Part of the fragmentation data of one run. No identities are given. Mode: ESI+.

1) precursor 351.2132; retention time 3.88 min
103.0634=0.130 105.0712=0.119 137.0576=0.109 163.0848=0.109
164.0698=0.119 166.0693=0.117 176.9782=0.117 181.1029=0.034
184.1095=0.117 203.8347=0.093 219.0921=0.104 239.1774=0.119
242.9532=0.122 245.0017=0.114 279.9487=0.062 282.2008=0.135
293.1706=0.130 294.3474=0.070 299.2054=0.096 310.0351=0.073
315.0839=0.124 318.3138=0.036 319.9207=0.080 343.1224=0.142
349.1612=0.140 349.2046=0.163 351.2145=1.000

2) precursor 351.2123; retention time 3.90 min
98.9792=0.059 99.0426=0.067 111.0807=0.068 131.0466=0.050
131.0807=0.060 153.0997=0.057 161.0530=0.078 175.1509=0.059
180.1855=0.065 200.1269=0.052 211.1293=0.075 218.1711=0.057
219.1953=0.070 237.1075=0.068 249.0461=0.057 249.1371=0.062
254.1440=0.062 264.9935=0.080 267.1230=0.081 269.1924=0.067
277.1488=0.065 286.9310=0.060 291.0856=0.089 292.0915=0.072
296.0708=0.072 302.0799=0.085 306.0081=0.060 313.1335=0.055
316.8669=0.054 331.1449=0.062 333.1651=0.049 334.2157=0.068
345.2491=0.072 349.1575=0.093 349.1964=0.288 351.2125=1.000

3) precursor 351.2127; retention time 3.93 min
119.0528=0.039 130.9304=0.035 177.0577=0.038 181.8939=0.035
203.0797=0.055 211.1329=0.049 219.1806=0.032 220.1746=0.032
223.2772=0.032 225.1158=0.054 226.0783=0.030 241.0957=0.035
247.9011=0.032 249.7155=0.028 265.1620=0.034 282.0872=0.043
291.1434=0.029 293.1707=0.044 306.0638=0.048 308.2716=0.033
312.9927=0.036 315.2007=0.036 317.2674=0.038 318.0371=0.047
333.1942=0.029 333.6703=0.063 334.9037=0.052 346.7410=0.046
347.4158=0.037 349.0499=0.026 349.1963=0.041 351.2140=1.000

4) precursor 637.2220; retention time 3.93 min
161.0581=0.225 191.1010=0.326 222.1042=0.354 231.1000=0.214
255.9970=0.180 271.1649=0.275 275.8384=0.270 304.0721=0.225
315.1335=0.163 316.8882=0.180 323.2005=0.242 330.1714=0.185
331.9204=0.236 336.9720=0.214 339.1161=0.202 341.1568=0.225
349.1874=0.225 355.1742=0.146 363.0486=0.219 373.1783=0.152
381.3963=0.146 390.1441=0.259 440.1382=0.259 478.2859=0.275
508.9276=0.157 521.1035=0.219 534.3109=0.185 541.0714=0.337
547.0967=0.197 547.5251=0.326 560.6086=0.242 583.1998=0.169
601.3422=0.208 617.3668=0.197 635.2112=0.174 637.2208=1.000

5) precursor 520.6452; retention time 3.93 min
117.0915=0.346 123.0682=0.415 131.0716=0.385 133.0866=0.331
137.9187=0.338 143.1298=0.277 168.1119=0.531 177.1154=0.377
189.8376=0.269 219.1187=0.338 221.1373=0.346 222.0093=0.346
222.0686=0.300 243.1500=1.000 277.1521=0.315 309.1885=0.708
341.1789=0.438 353.2191=0.300 398.2440=0.315 402.2414=0.315
421.2522=0.315 438.2447=0.269 445.1626=0.269 449.3081=0.377
477.1115=0.308 496.6694=0.454 498.1385=0.392 500.3040=0.300
518.2454=0.269 518.3315=0.308 518.9796=0.300

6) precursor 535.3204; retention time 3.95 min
113.0589=0.434 133.0856=0.402 144.0765=0.434 177.1146=0.475
197.1426=0.402 199.1218=1.000 221.0791=0.336 221.1440=0.377
232.0691=0.344 235.0984=0.353 243.1498=0.459 250.8173=0.467
265.1588=0.418 279.0737=0.410 279.8422=0.434 287.1875=0.410
307.1544=0.377 311.1223=0.394 325.1963=0.394 333.2413=0.344
341.1163=0.344 342.6839=0.402 353.6567=0.385 365.8599=0.361
397.7595=0.492 398.2359=0.517 406.1302=0.344 438.1529=0.451
439.1073=0.385 459.0713=0.369 463.7823=0.336 502.0191=0.377
511.0218=0.385 517.2671=0.344 533.6577=0.369 535.3201=0.836

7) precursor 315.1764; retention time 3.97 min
117.0764=0.137 122.9603=0.161 158.0242=0.047 168.0294=0.149
173.1393=0.133 198.1219=0.133 201.1587=0.047 204.0850=0.231
209.1137=0.137 221.0319=0.137 223.1703=0.216 227.0039=0.094
229.1197=0.137 245.1047=0.067 252.1493=0.118 254.1314=0.141
262.1794=0.122 267.1881=0.043 268.8400=0.141 272.9014=0.106
283.0910=0.102 295.1896=0.133 296.2422=0.224 298.0742=0.090
313.1003=0.145 313.2041=0.216 315.1776=1.000

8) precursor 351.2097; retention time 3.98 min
98.9734=0.070 102.0940=0.087 137.0345=0.096 195.0693=0.064
199.1653=0.100 209.0503=0.081 218.1889=0.119 222.1428=0.136
240.9166=0.079 247.9262=0.083 261.1525=0.070 267.0743=0.142
289.1671=0.070 291.2216=0.062 327.2202=0.055 349.1570=0.089
349.2002=0.064 351.2148=1.000

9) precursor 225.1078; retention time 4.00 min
79.9391=0.122 80.0406=0.116 82.9961=0.095 109.0680=0.075
113.9622=0.102 115.0397=0.146 123.0817=0.150 139.0757=0.218
141.9632=0.262 142.9680=0.160 156.0291=0.129 163.0112=0.099
163.9400=0.126 165.1014=0.146 167.0865=0.126 169.0913=0.095
181.1191=0.129 182.9637=0.082 185.0965=0.238 186.9531=0.139
188.9612=0.139 195.0414=0.197 207.0610=0.184 207.0983=0.126
207.1470=0.139 215.8970=0.078 223.0900=0.126 223.2149=0.146
225.1108=1.000

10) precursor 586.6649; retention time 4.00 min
133.0866=0.268 146.0925=0.283 161.0556=0.355 177.1081=0.333
188.1059=0.333 199.1255=0.428 219.1070=0.297 220.1333=0.304
221.1336=0.362 230.1571=0.377 232.1389=0.464 254.1488=0.428
261.0271=0.312 295.7047=0.435 323.9990=0.340 357.1498=0.326
376.9979=0.355 385.1289=0.304 429.1313=0.290 495.1096=0.362
500.0104=0.340 518.0507=0.319 541.4975=0.355 557.3433=0.420
564.6400=0.283 565.6809=0.442 570.3528=0.297 579.3231=0.355
580.7083=0.406 583.2944=0.449 583.3514=0.319 583.3922=0.275
584.0125=0.370 584.3925=0.362 584.6570=0.391 584.9936=1.000

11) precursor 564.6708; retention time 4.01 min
123.0839=0.912 154.0542=0.667 165.0861=0.701 167.0791=0.701
183.0634=0.719 199.1232=0.737 212.1289=0.877 224.1912=0.947
235.0986=0.807 243.1488=0.807 247.1716=0.631 265.1556=0.807
267.1068=0.877 270.9291=0.649 273.1184=0.825 273.8424=0.965
308.0691=0.667 311.0856=0.667 313.1055=0.667 318.1117=0.631
323.0878=0.631 325.0924=0.772 370.1742=0.895 371.2202=0.667
373.2014=0.667 381.8980=0.684 385.1314=0.737 514.1310=0.807
518.2863=0.859 523.1819=0.929 524.1974=0.772 544.3958=0.737
547.1993=0.719 561.1602=0.859 561.3314=0.982 562.2861=1.000

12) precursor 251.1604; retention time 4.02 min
105.0753=0.155 119.0853=0.178 126.0222=0.125 127.9170=0.089
149.0952=0.165 159.0665=0.129 160.1325=0.102 163.1281=0.122
168.9877=0.145 170.8893=0.089 183.1683=0.145 191.0624=0.102
207.1325=0.162 208.1391=0.195 209.9460=0.149 218.1329=0.152
218.8624=0.152 225.8030=0.040 227.0817=0.106 231.0848=0.073
233.0524=0.109 233.1471=0.109 249.1385=0.304 249.2251=0.102
251.1607=1.000

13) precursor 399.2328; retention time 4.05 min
109.0701=0.396 131.0921=0.322 137.0623=0.221 165.0706=0.242
220.0565=0.121 227.0578=0.060 235.9964=0.248 237.1903=0.329
239.2082=0.255 259.1526=0.242 292.6768=0.081 295.1777=0.154
337.1107=0.128 338.3395=0.235 343.2589=0.302 361.2760=0.195
380.2855=0.322 381.2563=0.148 381.3108=0.242 396.9741=0.242
397.2199=0.228 397.2755=0.208 399.2317=1.000

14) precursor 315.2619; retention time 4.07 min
101.0931=0.058 119.0876=0.071 122.0638=0.124 130.9988=0.102
137.0577=0.069 138.9350=0.089 144.0527=0.082 149.8666=0.080
160.0721=0.095 174.0597=0.100 184.0097=0.067 209.9461=0.104
212.1994=1.000 213.1966=0.202 213.2151=0.093 213.2265=0.117
214.7601=0.049 249.0838=0.109 254.1346=0.086 279.2401=0.084
289.0927=0.102 302.3533=0.062

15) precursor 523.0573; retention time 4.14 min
115.0824=0.465 124.0817=0.535 132.0806=0.495 146.0997=0.644
155.0990=1.000 177.1110=0.416 178.1166=0.564 180.9852=0.426
199.1214=0.495 205.1496=0.446 221.1385=0.624 236.1280=0.594
255.1476=0.624 262.1246=0.544 265.1609=0.634 307.1859=0.614
307.8525=0.525 309.1319=0.555 323.8807=0.505 327.2093=0.495
331.1233=0.436 340.1284=0.485 353.2004=0.555 361.1249=0.525
380.7127=0.515 414.7544=0.456 447.2183=0.495 477.1898=0.456
480.4996=0.446 481.1410=0.465 489.5061=0.594 505.3334=0.426
507.2679=0.495 521.5535=0.584

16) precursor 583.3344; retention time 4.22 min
133.0890=1.000 166.0849=0.244 189.1063=0.239 199.1276=0.289
232.1360=0.228 243.1595=0.289 249.1845=0.239 254.1499=0.284
265.1633=0.498 276.1560=0.269 293.0926=0.289 301.8448=0.340
302.1805=0.269 309.1845=0.345 323.8706=0.325 331.2032=0.244
340.1984=0.249 341.1387=0.254 369.7112=0.289 369.9638=0.269
388.9111=0.234 401.2126=0.300 427.2166=0.279 435.2588=0.244
440.2304=0.274 463.2858=0.274 499.7437=0.264 507.2727=0.239
549.1753=0.254 550.5006=0.254 578.0958=0.315 580.2531=0.427
580.8381=0.289 581.3367=0.259 581.3655=0.376 583.3404=0.513

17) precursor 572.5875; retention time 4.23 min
151.0384=0.286 154.0889=0.323 166.0849=0.421 168.1043=0.436
231.1274=0.308 243.1583=0.338 249.0463=0.323 263.2375=0.278
271.0898=0.451 287.1775=0.428 301.8381=0.361 309.1111=0.278
310.1441=0.428 331.2176=0.346 353.8854=0.451 388.1932=0.436
402.9525=0.308 413.2686=0.316 416.0283=0.361 417.1558=0.331
437.1542=0.451 441.3000=0.323 496.9981=0.286 505.2667=0.384
511.2068=0.353 526.5223=1.000 537.3563=0.286 543.5002=0.331
550.0057=0.444 551.1919=0.436 552.0940=0.376 555.2361=0.353
557.1652=0.323 558.1991=0.421 570.2343=0.331 570.3389=0.338

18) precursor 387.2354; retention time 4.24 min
97.0642=0.465 110.9759=0.354 125.9731=0.202 137.0578=0.556
157.0176=0.434 164.0394=0.455 167.0711=0.505 171.0794=0.263
180.0761=0.384 188.9038=0.313 191.0735=0.404 193.9285=0.212
206.0600=0.444 210.9219=0.505 211.1706=0.424 227.1389=0.394
229.0896=0.313 236.0975=0.455 237.8682=0.121 289.0893=0.364
293.0925=0.303 309.2124=0.455 313.1513=0.434 313.1936=0.273
327.2022=0.424 331.1161=0.232 337.2461=0.485 339.1492=0.344
350.8556=0.697 351.1278=0.293 372.2064=0.444 383.1357=0.202
385.1719=0.364 385.2968=0.374 385.3515=0.323 387.2333=1.000

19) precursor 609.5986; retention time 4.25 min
146.0974=0.524 177.1107=1.000 178.1133=0.524 188.1059=0.571
221.1392=0.524 243.1496=0.609 265.1618=0.514 266.1677=0.467
283.1680=0.486 309.7585=0.438 315.1972=0.467 324.1459=0.495
339.1712=0.428 339.2086=0.495 346.1411=0.428 347.1007=0.467
386.4775=0.486 396.2173=0.514 397.7122=0.609 406.2548=0.486
418.1009=0.438 429.2343=0.428 437.2413=0.495 441.2646=0.781
483.8558=0.448 484.0309=0.543 485.5338=0.524 517.0547=0.543
573.6799=0.457 574.0422=0.467 592.7160=0.495 605.8295=0.495

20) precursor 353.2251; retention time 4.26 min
160.1352=0.088 161.1592=0.116 191.0626=0.081 202.0744=0.079
217.1349=0.116 219.1277=0.079 258.2694=0.130 262.2214=0.088
288.8289=0.100 290.8245=0.063 292.1972=0.111 293.1676=0.058
300.0877=0.114 313.2958=0.072 319.1776=0.030 335.2173=0.058
351.2022=0.197 351.2198=0.060 351.2257=0.097 351.2585=0.079
353.2292=1.000

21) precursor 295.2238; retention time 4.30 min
125.0981=0.271 135.1170=0.286 160.1344=1.000 161.1352=0.793
161.1668=0.314 161.8750=0.157 163.1384=0.086 212.0015=0.264
231.2091=0.200 251.1613=0.229 253.1522=0.436 256.9023=0.257
257.2437=0.229 257.2661=0.264 275.2374=0.214 277.2153=0.243
280.3021=0.064 292.9291=0.100 293.1778=0.200 293.2474=0.636

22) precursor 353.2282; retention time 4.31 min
100.9911=0.254 124.0595=0.268 148.0813=0.148 177.2034=0.053
187.9176=0.163 193.1312=0.225 195.0971=0.211 218.1742=0.230
239.0883=0.206 245.1297=0.158 249.1404=0.038 261.9765=0.177
281.0955=0.163 285.1137=0.201 291.9352=0.153 295.2189=0.177
308.1075=0.129 308.9150=0.167 333.2016=0.153 334.1905=0.234
351.1839=0.206 351.2136=0.172 351.2583=0.249 351.2881=0.407
353.2318=1.000

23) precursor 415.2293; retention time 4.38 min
76.0119=0.201 97.1015=0.233 125.0946=0.155 145.8521=0.091
154.0246=0.091 155.1430=0.224 173.0791=0.155 193.0953=0.283
227.1301=0.279 228.1087=0.142 233.0647=0.205 240.1019=0.247
255.2654=0.164 263.0875=0.196 279.1969=0.114 281.0622=0.137
297.2159=0.105 323.2186=0.219 335.1262=0.260 343.1486=0.183
345.2346=0.173 353.1931=0.219 372.0874=0.288 376.1600=0.256
381.2170=0.114 389.1033=0.187 394.4052=0.114 395.2039=0.091
397.4345=0.196 398.7647=0.119 401.2723=0.110 412.3223=0.183
413.2694=0.352 413.3354=0.155 413.6974=0.242 415.2300=1.000

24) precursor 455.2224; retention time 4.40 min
109.1054=0.030 138.0614=0.030 146.0925=0.029 151.1117=0.030
161.0960=0.031 191.1422=0.030 209.0791=0.027 213.0719=0.032
239.0620=0.043 245.1327=0.032 247.1371=0.041 254.1441=0.044
258.0613=0.032 262.0569=0.033 267.1202=0.035 272.7567=0.043
283.0206=0.028 298.3250=0.042 316.1589=0.029 320.1559=0.035
341.2340=0.041 349.8199=0.034 353.2303=0.032 360.9244=0.030
376.1675=0.036 398.1924=0.031 401.1697=0.045 419.7300=0.029
435.2086=0.041 436.2098=0.032 446.7007=0.030 452.2278=0.042
452.5241=0.045 453.1212=0.035 453.5280=0.045 455.2241=1.000

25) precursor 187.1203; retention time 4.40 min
79.0113=0.049 107.0490=0.182 107.0819=0.137 117.9804=0.186
125.0968=0.163 145.0960=0.122 145.9290=0.133 149.0734=0.122
163.1154=0.156 169.1197=0.156 175.0588=0.182 185.0856=0.369
185.1317=0.118 187.1235=1.000

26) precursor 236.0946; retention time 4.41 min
94.0085=1.000 105.0305=0.939 137.9749=0.878 147.0635=0.367
153.0209=0.694 155.9645=0.898 177.0895=0.674 189.0213=0.572
195.0303=0.694 195.0748=0.612 199.1315=0.653 217.1524=0.653

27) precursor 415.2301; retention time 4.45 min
125.0967=0.374 171.1105=0.473 172.1038=0.313 190.0624=0.366
191.0734=0.336 218.9566=0.160 227.1237=1.000 233.9038=0.267
245.1263=0.252 251.1357=0.092 263.1823=0.252 264.9837=0.298
266.1479=0.336 282.9066=0.145 291.1059=0.260 299.2260=0.282
311.2346=0.252 323.2326=0.336 324.1205=0.382 343.1187=0.198
359.2664=0.382 361.2457=0.336 362.9195=0.244 371.2353=0.275
377.2816=0.221 386.2933=0.183 398.2438=0.366 399.1498=0.359
399.2492=0.153 413.2615=0.588 413.2923=0.176 413.3894=0.168

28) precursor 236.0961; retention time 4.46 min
107.0551=0.220 113.0547=0.250 134.1193=0.268 135.0081=0.292
139.0052=0.173 153.0197=0.202 156.0439=0.262 177.0908=0.637
177.1318=0.274 202.1024=0.292 208.1706=0.232 208.9886=0.220
209.0588=0.262 211.0518=0.226 212.2331=0.119 212.9643=0.173
214.7483=0.232 215.0867=0.315 215.2123=0.208 217.0819=0.095
226.1081=0.315 227.0680=0.303 227.1327=0.161 234.1595=0.244
236.0980=1.000

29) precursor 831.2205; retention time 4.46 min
113.0631=0.948 145.0432=0.810 175.0297=0.672 177.1202=0.965
209.0818=0.776 271.1156=0.724 334.1902=0.672 366.0159=0.741
471.1837=0.689 478.1682=0.758 485.1695=0.827 499.1871=0.689
538.3156=0.707 683.3798=0.672 712.1017=0.758 788.2243=0.724
791.1996=0.827 798.7354=1.000 813.4940=0.931 813.7551=0.827
813.8119=0.758 822.2531=0.776 824.1088=0.707 828.4622=0.689
828.7258=0.862 828.7716=0.707

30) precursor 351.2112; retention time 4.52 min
123.0419=0.105 135.1146=0.125 195.0942=0.095 218.1741=0.139
221.0732=0.125 258.9700=0.155 315.1512=0.101 330.0991=0.135
331.0399=0.091 348.2212=0.159 349.1614=0.159 349.1902=0.223
351.2161=1.000

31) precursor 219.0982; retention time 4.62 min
109.1013=0.256 131.0036=0.250 174.0360=0.268 193.0205=0.323
197.0811=0.091 201.9780=0.232 202.0685=0.274 217.1055=1.000
217.1905=0.299

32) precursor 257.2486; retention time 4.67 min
163.1459=0.687 169.0214=1.000 169.0524=0.314 184.9855=0.726
185.0261=0.843 215.0401=0.824 227.9613=0.745 233.8856=0.863
239.0944=0.824 240.1572=0.883 250.8773=0.824 255.1476=0.902
255.1857=0.255

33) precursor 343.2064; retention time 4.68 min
95.0844=0.099 107.0882=0.097 127.0767=0.094 143.1037=0.068
145.0169=0.099 150.0909=0.082 163.0748=0.128 189.1117=0.092
206.0371=0.075 209.0187=0.123 226.2132=0.128 227.2262=0.107
228.8216=0.051 231.0336=0.131 239.0853=0.111 240.2300=0.191
241.2256=0.092 289.1706=0.126 294.2657=0.094 295.1950=0.094
301.7135=0.068 306.2137=0.082 309.1075=0.073 311.1472=0.085
312.0851=0.123 313.2041=0.094 315.1301=0.051 319.9851=0.056
324.2140=0.065 325.1858=0.109 326.1806=0.123 327.0294=0.029
341.1754=0.092 341.2609=0.085 343.2090=1.000

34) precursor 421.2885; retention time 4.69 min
102.0578=0.474 109.0078=0.342 131.0876=0.395 141.9561=0.333
149.0249=0.395 162.9732=0.368 183.1020=0.342 201.1446=0.430
205.1269=0.404 228.1328=0.219 251.1265=0.386 313.0492=0.281
321.1360=0.351 323.2400=0.193 327.1122=0.307 334.0886=0.307
341.2011=0.228 345.1865=0.219 360.3161=0.351 400.2244=0.246
400.8816=0.500 401.2603=0.351 419.2506=0.290 421.2943=1.000

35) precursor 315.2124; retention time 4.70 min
97.0681=0.807 111.0472=0.823 132.9902=0.726 143.1132=0.887
165.1321=0.597 167.0660=0.629 203.0373=0.693 217.1583=0.597
221.1207=1.000 249.1373=0.516 277.2119=0.581 278.1637=0.613
279.1869=0.403 311.2174=0.226 313.0879=0.403 313.2207=0.823

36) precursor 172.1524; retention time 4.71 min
108.0914=0.089 114.0919=0.128 128.1041=0.151 128.9479=0.107
129.9736=0.128 130.0054=0.092 130.1279=0.065 142.1198=0.140
148.0741=0.134 156.9977=0.036 157.0775=0.128 172.1525=1.000

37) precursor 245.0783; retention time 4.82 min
126.0870=0.182 129.1150=0.267 130.9623=0.219 143.9858=0.182
144.9809=0.251 171.0637=0.160 177.0259=0.283 198.9799=0.283
205.0755=0.177 207.0981=0.080 243.1115=0.139 245.0762=1.000

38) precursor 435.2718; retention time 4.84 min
105.0019=0.221 134.0756=0.197 135.0035=0.168 153.8936=0.231
194.0864=0.178 198.9911=0.236 209.0761=0.159 212.9789=0.202
245.0859=0.125 277.9146=0.245 297.2671=0.255 306.0846=0.154
306.1647=0.144 325.0385=0.245 344.9127=0.178 349.2097=0.139
352.1837=0.188 354.9003=0.077 363.1091=0.096 374.0822=0.130
388.9146=0.192 395.2432=0.154 398.2479=0.183 407.1255=0.096
413.9278=0.212 417.2668=0.207 420.2112=0.207 433.2014=0.212
435.2687=1.000

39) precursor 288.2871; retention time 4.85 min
82.9345=0.105 92.8620=0.126 100.1110=0.086 102.0136=0.043
106.0834=0.105 125.0634=0.093 129.8737=0.114 135.0845=0.126
135.9162=0.048 140.1079=0.076 144.1029=0.095 166.1771=0.093
175.0298=0.074 183.0714=0.105 187.0647=0.121 191.1808=0.088
194.0005=0.107 205.1211=0.062 211.9666=0.109 219.0333=0.093
220.2662=0.124 241.2348=0.069 244.1708=0.076 266.1189=0.095
273.1594=0.136 273.2104=0.224 279.0970=0.057 286.2842=0.109
288.2904=1.000

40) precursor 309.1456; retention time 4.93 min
104.0578=0.606 117.0721=0.562 119.0615=0.618 122.0374=0.562
129.8782=0.494 135.0452=0.438 137.0576=0.483 142.0746=0.460
147.0447=0.562 152.9594=0.505 153.0707=0.573 161.0608=0.517
161.0884=0.517 162.0763=0.449 163.0784=0.663 191.0817=0.472
192.0927=0.494 204.1105=0.438 211.1445=0.505 223.0810=0.449
227.1088=0.427 228.9721=0.449 235.0727=0.438 236.0821=0.483
243.1085=0.618 249.1282=0.528 252.1050=0.618 259.1174=0.449
269.0847=0.472 273.3025=0.528 277.1180=1.000 280.8119=0.764
281.1622=0.663 289.1738=0.416 307.1720=0.483 307.2001=0.416

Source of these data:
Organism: Homo sapiens
Mass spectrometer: maXis
Preparation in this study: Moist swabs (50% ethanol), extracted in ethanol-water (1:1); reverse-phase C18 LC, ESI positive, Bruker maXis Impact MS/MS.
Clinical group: healthy
Material: skin swab
Method: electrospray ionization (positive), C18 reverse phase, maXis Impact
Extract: ethanol-water (1:1)
Study: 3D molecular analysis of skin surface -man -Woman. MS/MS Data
